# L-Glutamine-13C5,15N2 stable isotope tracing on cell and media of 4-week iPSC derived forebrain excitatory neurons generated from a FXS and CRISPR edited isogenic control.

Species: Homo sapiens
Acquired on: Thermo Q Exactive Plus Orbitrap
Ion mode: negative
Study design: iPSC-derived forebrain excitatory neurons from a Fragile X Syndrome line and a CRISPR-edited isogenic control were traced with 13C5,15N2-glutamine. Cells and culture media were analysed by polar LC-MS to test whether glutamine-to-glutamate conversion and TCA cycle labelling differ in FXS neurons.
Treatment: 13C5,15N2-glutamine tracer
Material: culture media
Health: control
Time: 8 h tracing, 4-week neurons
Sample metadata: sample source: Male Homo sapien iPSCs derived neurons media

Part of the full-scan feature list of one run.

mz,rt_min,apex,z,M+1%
189.078,15.97,1.4e6,1,10
161.046,15.97,1.2e6,-,-
122.035,16.00,4.1e6,1,7
136.051,16.00,2.9e6,-,-
162.066,16.00,1.4e6,-,-
146.035,16.00,1.2e6,-,-
106.040,16.02,1.8e7,-,-
106.040,16.14,2.0e7,-,-
136.051,16.17,2.7e6,-,-
118.040,16.17,2.5e6,1,7
120.056,16.17,2.2e6,-,-
171.067,16.17,1.9e6,-,-
119.024,16.17,1.5e6,-,-
187.062,16.17,1.4e6,1,10
202.073,16.17,1.3e6,-,-
194.905,16.29,1.4e6,-,-
